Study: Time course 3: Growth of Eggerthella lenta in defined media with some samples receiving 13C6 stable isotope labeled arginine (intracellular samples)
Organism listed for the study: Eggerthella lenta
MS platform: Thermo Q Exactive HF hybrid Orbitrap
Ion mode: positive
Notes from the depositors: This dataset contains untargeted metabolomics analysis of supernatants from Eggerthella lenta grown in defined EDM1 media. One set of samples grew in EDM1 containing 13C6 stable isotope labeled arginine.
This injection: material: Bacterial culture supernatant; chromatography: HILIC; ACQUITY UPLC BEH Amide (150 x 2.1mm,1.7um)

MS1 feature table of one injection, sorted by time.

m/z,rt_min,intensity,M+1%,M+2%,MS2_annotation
206.886,6.87,1.1e7,2,22,
374.809,6.87,1.3e6,4,37,
458.770,6.87,1.0e6,7,48,
234.126,6.88,1.1e6,12,7,
86.096,6.90,6.1e6,-,-,
208.014,6.92,8.9e6,7,14,
118.065,6.92,2.7e6,-,-,
291.975,6.92,1.2e6,-,-,
132.102,6.94,7.2e8,7,-,
86.096,6.94,1.8e8,0,-,
87.100,6.94,1.1e7,2,-,
133.099,6.94,2.9e6,4,-,
345.184,6.94,1.6e6,17,-,
132.529,6.94,7.3e5,-,-,
131.677,6.94,7.1e5,-,-,
132.113,6.97,7.4e5,-,-,
158.027,6.99,5.6e6,-,-,
118.065,6.99,2.9e6,-,-,
74.096,7.00,1.3e7,-,-,
158.027,7.03,5.0e6,-,-,
74.096,7.04,1.6e7,0,-,
75.100,7.04,7.6e5,-,-,
72.081,7.04,7.4e5,-,-,
87.092,7.06,2.0e6,-,-,
74.097,7.09,1.5e7,-,-,
69.070,7.11,3.2e6,6,-,
132.102,7.12,3.0e8,7,-,C6H14NO2+
87.100,7.12,6.5e6,2,-,
158.027,7.12,5.5e6,-,-,
133.099,7.12,1.2e6,7,-,
118.086,7.13,3.6e6,5,-,
86.096,7.14,9.8e7,3,-,C5H12N+
130.087,7.14,1.1e6,-,-,C6H12NO2+
70.065,7.14,8.7e5,-,-,
115.087,7.15,1.9e7,5,-,C5H11N2O+
118.065,7.15,2.8e6,-,-,
74.097,7.16,1.2e7,-,-,
87.092,7.16,1.7e6,-,-,
158.027,7.18,5.0e6,-,-,
74.097,7.19,1.2e7,-,-,
74.096,7.24,1.2e7,4,-,
86.097,7.28,5.1e6,-,-,C5H12N+
132.102,7.31,1.7e7,-,-,C6H14NO2+
118.065,7.31,2.7e6,-,-,
153.102,7.31,1.6e6,9,-,C8H13N2O+
118.086,7.31,1.6e6,-,-,
150.058,7.34,1.1e8,6,5,Methionine; C5H11NO2S [M+H]+
133.032,7.34,1.9e7,6,5,C5H9O2S+
104.053,7.35,6.7e6,4,4,C4H10NS+
123.055,7.35,1.6e6,18,-,C6H7N2O+
87.092,7.35,1.4e6,-,-,
102.055,7.35,9.9e5,3,5,
151.058,7.35,7.8e5,-,-,
255.098,7.37,1.1e7,11,1,Nicotinamide riboside; C11H15N2O5 [M]+
123.055,7.37,4.6e6,6,-,C6H7N2O+
157.097,7.38,1.1e7,7,-,C7H13N2O2+
100.076,7.38,1.1e6,-,-,
118.086,7.41,1.5e6,-,-,
74.097,7.44,8.7e6,-,-,
87.092,7.45,1.2e6,-,-,
118.086,7.46,2.2e6,-,-,
74.097,7.48,9.6e6,-,-,
87.092,7.48,1.1e6,-,-,
146.093,7.55,6.1e6,5,-,4-guanidinobutanoic acid; C5H11N3O2 [M+H]+
74.097,7.56,7.5e6,-,-,
70.065,7.59,3.7e6,-,-,
118.086,7.61,1.4e7,-,-,
132.113,7.61,8.8e6,6,-,
115.087,7.61,3.5e6,-,-,C5H11N2O+
116.064,7.61,1.7e6,-,-,
116.062,7.61,7.0e5,-,-,
72.081,7.62,6.5e6,-,-,
98.060,7.62,9.4e5,4,-,C5H8NO+
154.095,7.62,7.2e5,-,-,
182.081,7.63,4.6e6,10,-,Tyrosine; C9H11NO3 [M+H]+
226.045,7.63,1.4e6,-,-,
116.093,7.63,1.0e6,-,-,
118.075,7.65,2.1e6,-,-,
72.081,7.66,2.4e7,-,-,
70.065,7.66,2.1e7,-,-,
162.050,7.67,4.8e6,6,-,
226.952,7.67,3.3e6,5,-,
228.022,7.67,3.2e6,7,-,
90.977,7.67,2.7e6,-,-,
116.077,7.67,2.0e6,-,-,
116.048,7.67,1.7e6,-,-,
236.072,7.67,1.6e6,11,-,
296.009,7.67,1.3e6,10,-,
365.068,7.67,1.0e6,13,-,
158.964,7.67,9.3e5,-,-,
119.090,7.67,1.0e7,7,-,
116.066,7.67,3.7e6,-,-,
116.063,7.67,1.1e6,-,-,
118.086,7.69,1.7e8,0,-,
72.081,7.69,4.3e7,5,-,
70.065,7.69,2.6e7,5,-,
132.102,7.69,9.7e6,-,-,
116.071,7.70,7.2e8,0,-,
72.081,7.70,4.8e7,5,-,
117.074,7.70,4.2e7,2,1,
160.035,7.70,1.6e7,5,-,
434.125,7.70,3.3e6,15,-,
436.141,7.70,1.3e6,21,-,
571.171,7.70,9.2e5,47,-,
70.065,7.71,3.0e7,4,-,
119.090,7.71,8.6e6,2,-,
138.053,7.73,5.3e6,6,-,
116.066,7.73,3.6e6,-,-,
158.093,7.73,3.1e6,-,-,
86.097,7.73,3.0e6,-,-,C5H12N+
297.080,7.73,1.4e6,8,-,
253.116,7.73,1.3e6,11,-,
412.143,7.73,9.5e5,24,-,
74.097,7.74,9.2e6,-,-,
74.097,7.77,9.5e6,4,-,
132.102,7.78,1.1e7,-,-,C6H14NO2+
86.096,7.78,3.2e6,-,-,C5H12N+
87.092,7.78,9.7e5,-,-,
74.097,7.79,9.2e6,4,-,
72.081,7.79,8.4e6,-,-,
70.065,7.79,4.5e6,-,-,
158.027,7.80,6.6e6,-,-,
122.081,7.82,1.3e6,4,-,
72.081,7.83,5.2e6,-,-,
177.087,7.84,1.4e6,7,-,C6H13N2O4+
214.099,7.84,1.0e6,12,-,
199.069,7.84,8.2e5,-,-,
158.027,7.89,6.2e6,-,-,
87.092,7.92,9.3e5,-,-,
152.071,8.00,1.0e7,8,-,C8H10NO2+
169.097,8.01,5.3e7,9,-,
74.097,8.01,7.5e6,-,-,
134.060,8.01,7.7e5,9,-,
118.065,8.02,3.6e6,-,-,
189.124,8.02,9.2e5,7,-,
74.096,8.03,7.8e6,-,-,
158.027,8.03,6.7e6,-,-,
90.055,8.03,1.2e6,3,-,
217.130,8.04,1.6e6,11,-,
100.076,8.05,2.0e6,-,-,
100.076,8.10,1.9e6,6,-,
214.102,8.11,1.2e6,10,-,
74.060,8.16,2.8e6,-,-,
199.069,8.16,9.6e5,-,-,
146.027,8.17,8.8e5,-,-,
163.054,8.17,8.7e5,-,-,
120.066,8.18,1.8e8,7,1,C4H10NO3+
102.055,8.18,3.0e7,7,1,
120.066,8.20,2.8e8,4,1,C4H10NO3+
102.055,8.20,4.6e7,4,-,
132.102,8.20,7.2e6,-,-,
158.027,8.20,6.3e6,-,-,
118.086,8.20,6.0e6,-,-,
142.048,8.20,3.4e6,3,-,
84.044,8.20,1.6e6,4,-,C4H6NO+
175.108,8.20,1.3e6,9,-,C7H15N2O3+
411.094,8.20,7.8e5,-,-,
112.087,8.20,7.6e5,7,-,C5H10N3+
74.060,8.21,2.6e7,3,-,
121.069,8.21,1.2e7,2,1,
203.114,8.23,9.2e5,-,-,
116.071,8.24,1.3e7,-,-,
118.065,8.24,3.6e6,-,-,
100.076,8.24,2.0e6,-,-,
72.081,8.24,1.9e6,-,-,
74.097,8.25,5.4e6,-,-,
129.066,8.25,7.4e5,-,-,
74.096,8.27,5.7e6,-,-,
233.107,8.27,5.0e6,8,4,
217.129,8.32,9.2e6,8,-,C8H17N4O3+
245.161,8.32,1.5e6,10,-,C10H21N4O3+
175.108,8.33,1.6e7,8,-,
115.087,8.33,1.2e6,-,-,
157.097,8.33,8.4e5,7,-,
74.097,8.34,5.2e6,-,-,
116.071,8.36,5.7e6,-,-,
118.065,8.36,3.6e6,-,-,
86.096,8.36,2.1e6,-,-,C5H12N+
118.086,8.37,5.1e6,-,-,
72.081,8.37,1.6e6,-,-,
100.076,8.40,1.9e6,-,-,
327.032,8.41,1.1e6,11,9,C9H15N2O7S2+
118.065,8.49,3.5e6,1,1,
166.053,8.50,1.2e6,7,4,
77.039,8.50,7.2e5,-,-,
218.125,8.52,3.6e7,8,-,C7H16N5O3+
169.059,8.57,1.8e6,5,-,
203.139,8.57,1.1e6,10,-,
147.077,8.58,2.7e7,5,1,Glutamine; C5H10N2O3 [M+H]+
130.050,8.58,1.4e7,5,-,
158.027,8.59,6.7e6,-,-,
88.039,8.59,5.3e6,3,-,
107.053,8.59,2.4e6,-,-,
84.044,8.59,1.8e6,5,-,C4H6NO+
128.032,8.60,1.6e6,3,-,
106.050,8.61,6.8e7,0,1,C3H7NO3 [M+H]+
72.081,8.61,1.2e6,-,-,
190.119,8.63,1.0e6,8,-,
199.083,8.66,9.9e5,-,-,
77.039,8.68,7.1e5,8,-,
198.085,8.73,7.5e6,6,-,
214.060,8.73,2.1e6,-,-,
373.181,8.73,1.6e6,-,-,
114.055,8.74,1.4e6,-,-,C5H8NO2+
159.076,8.76,5.0e8,7,-,C6H11N2O3+
351.199,8.76,4.8e7,12,2,C12H27N6O6+
113.071,8.76,3.7e7,5,-,C5H9N2O+
116.071,8.76,1.2e7,6,-,C5H10NO2+
114.055,8.76,5.5e6,6,-,C5H8NO2+
160.074,8.76,3.4e6,6,9,
141.066,8.76,1.8e6,-,-,
86.060,8.76,1.2e6,-,-,C4H8NO+
176.103,8.77,1.2e9,7,1,
177.100,8.77,1.2e7,5,4,
70.065,8.77,8.7e6,4,-,
133.097,8.77,5.6e6,4,-,
158.093,8.77,2.9e6,14,-,
130.098,8.77,2.8e6,5,-,C5H12N3O+
97.076,8.77,8.0e5,-,-,C5H9N2+
159.069,8.79,2.7e6,-,-,
159.112,8.79,8.1e5,-,-,
115.087,8.80,1.5e7,5,-,
158.027,8.81,7.1e6,-,-,
70.065,8.81,6.2e6,-,-,
77.039,8.81,7.9e5,9,-,
86.096,8.82,1.8e6,-,-,C5H12N+
74.096,8.83,3.9e6,-,-,
118.086,8.83,3.7e6,-,-,
198.085,8.87,1.0e7,6,-,
214.060,8.87,2.8e6,6,6,
373.181,8.87,2.3e6,12,2,C12H26N6NaO6+
100.076,8.90,2.2e6,-,-,
203.150,8.91,1.9e6,8,-,
74.097,8.95,3.2e6,-,-,
72.081,8.95,8.9e5,-,-,
118.086,8.98,3.0e6,-,-,
118.065,8.99,3.6e6,-,-,
74.096,8.99,3.3e6,-,-,
86.096,8.99,2.1e6,-,-,C5H12N+
158.027,9.01,6.9e6,-,-,
77.039,9.10,7.4e5,-,-,
352.063,9.13,7.6e5,11,7,C11H18N3O6S2+
118.065,9.14,3.4e6,-,-,
189.135,9.14,2.2e6,7,-,C7H17N4O2+
134.081,9.14,8.8e5,-,-,
77.039,9.20,7.7e5,-,-,
72.081,9.22,1.0e6,-,-,
158.027,9.24,7.3e6,-,-,
98.984,9.24,8.1e5,-,-,
118.065,9.28,3.7e6,-,-,
74.097,9.28,2.4e6,-,-,
144.982,9.28,9.9e5,-,-,
77.039,9.30,8.6e5,7,-,
118.065,9.31,3.7e6,-,-,
110.071,9.37,1.1e7,5,-,C5H8N3+
156.077,9.39,1.1e8,7,-,histidine; C6H9N3O2 [M+H]+
134.081,9.39,4.2e6,-,-,
157.074,9.39,1.2e6,-,-,
72.081,9.39,9.6e5,-,-,
175.119,9.43,6.3e8,7,-,
176.116,9.43,9.0e6,4,-,
130.098,9.43,2.3e6,7,-,C5H12N3O+
100.076,9.43,2.1e6,-,-,
70.065,9.43,1.4e6,-,-,
86.096,9.43,1.2e6,-,-,C5H12N+
349.231,9.44,1.3e7,13,1,C12H29N8O4+
158.093,9.44,2.2e6,9,-,
77.039,9.51,7.7e5,-,-,
118.086,9.52,3.3e6,-,-,
86.096,9.52,1.5e6,-,-,C5H12N+
134.081,9.52,9.5e5,7,-,
147.113,9.53,6.5e7,7,-,
130.086,9.53,2.0e7,6,-,C6H12NO2+
158.027,9.53,7.7e6,-,-,
84.081,9.53,5.2e6,6,-,C5H10N+
118.065,9.53,3.4e6,-,-,
74.096,9.53,2.2e6,-,-,
129.102,9.53,9.7e5,-,-,
214.102,9.54,1.4e6,-,-,
133.097,9.57,2.8e8,6,-,C5H13N2O2+
116.071,9.57,2.3e8,6,1,C5H10NO2+
115.087,9.57,6.4e7,3,-,C5H11N2O+
70.065,9.57,1.1e7,4,-,
134.094,9.57,2.1e6,5,-,
97.076,9.57,1.7e6,4,-,C5H9N2+
117.068,9.57,7.1e5,8,-,
265.187,9.58,3.2e6,9,-,C10H25N4O4+
118.086,9.63,3.2e6,-,-,
282.058,9.65,5.1e6,8,9,C8H16N3O4S2+
77.039,9.67,7.4e5,-,-,
70.065,9.68,1.8e6,-,-,
74.097,9.69,1.5e6,-,-,
134.081,9.73,1.3e6,5,-,C5H12NO3+
77.039,9.76,8.1e5,-,-,
118.065,9.81,2.5e6,-,-,
158.027,9.83,7.1e6,-,-,
74.097,9.83,2.3e6,-,-,
72.081,9.84,9.6e5,-,-,
77.039,9.85,8.8e5,8,-,
158.027,9.88,7.9e6,-,-,
175.119,9.89,1.2e7,6,-,Arginine; C6H14N4O2 [M+H]+
133.097,9.89,1.1e7,5,-,
110.071,9.89,8.7e5,-,-,C5H8N3+
263.013,9.89,8.3e5,-,-,
241.031,9.90,5.4e7,6,9,Cystine; C6H12N2O4S2 [M+H]+
156.077,9.90,9.6e6,6,-,histidine; C6H9N3O2 [M+H]+
176.103,9.90,3.1e6,5,-,Citrulline; C6H13N3O3 [M+H]+
134.081,9.90,1.9e6,5,-,C5H12NO3+
159.077,9.90,1.1e6,6,-,
77.039,9.94,7.4e5,-,-,
118.065,10.02,3.4e6,-,-,
72.081,10.02,8.2e5,-,-,
116.071,10.03,2.2e6,-,-,C5H10NO2+
77.039,10.07,8.7e5,7,-,
74.096,10.09,2.3e6,-,-,
115.087,10.09,1.3e6,-,-,C5H11N2O+
313.016,10.09,9.5e5,9,9,C8H13N2O7S2+
72.081,10.10,8.5e5,-,-,
77.039,10.16,7.9e5,-,-,
72.081,10.18,8.6e5,-,-,
158.027,10.24,8.1e6,-,-,
77.039,10.24,9.2e5,-,-,
72.081,10.28,8.3e5,-,-,
72.081,10.32,9.7e5,-,-,
158.027,10.33,8.1e6,-,-,
86.096,10.33,1.6e6,-,-,C5H12N+
77.039,10.43,9.4e5,-,-,
72.081,10.44,9.3e5,-,-,
125.986,10.45,1.2e6,-,-,
214.085,10.50,2.9e6,-,-,
86.096,10.55,1.6e6,-,-,C5H12N+
158.027,10.56,8.2e6,-,-,
125.986,10.56,1.4e6,4,-,
72.081,10.56,8.3e5,-,-,
84.960,10.58,1.1e6,-,-,
77.039,10.60,9.0e5,-,-,
214.102,10.61,1.3e6,-,-,
74.097,10.64,2.1e6,-,-,
144.982,10.73,8.8e5,5,44,
158.027,10.77,8.3e6,-,-,
158.027,10.81,7.9e6,-,-,
72.081,10.84,9.1e5,-,-,
72.081,10.93,8.4e5,-,-,
158.027,10.97,8.1e6,-,-,
214.102,10.97,1.2e6,-,-,
115.087,10.99,1.2e6,-,-,C5H11N2O+
77.039,10.99,9.1e5,-,-,
72.081,11.00,8.5e5,-,-,
214.085,11.02,2.6e6,-,-,
118.065,11.02,1.6e6,-,-,
86.097,11.17,1.3e6,-,-,C5H12N+
77.039,11.17,8.5e5,-,-,
118.065,11.28,1.6e6,-,-,
77.039,11.31,9.3e5,-,-,
95.049,11.31,7.2e5,-,-,C6H7O+
118.065,11.34,2.4e6,-,-,
158.027,11.38,8.7e6,-,-,
77.039,11.38,9.2e5,7,-,
77.039,11.44,8.9e5,-,-,
144.982,11.48,1.1e6,-,-,
74.097,11.50,1.5e6,-,-,
86.097,11.50,9.5e5,-,-,C5H12N+
158.027,11.52,8.9e6,-,-,
77.039,11.52,9.1e5,7,-,
158.027,11.60,8.0e6,-,-,
144.982,11.60,1.2e6,5,41,
86.097,11.64,1.4e6,-,-,
72.081,11.66,8.9e5,-,-,
77.039,11.73,8.2e5,-,-,
74.096,11.74,1.9e6,-,-,
158.027,11.76,8.8e6,-,-,
72.081,11.76,8.6e5,-,-,
86.097,11.86,1.1e6,-,-,
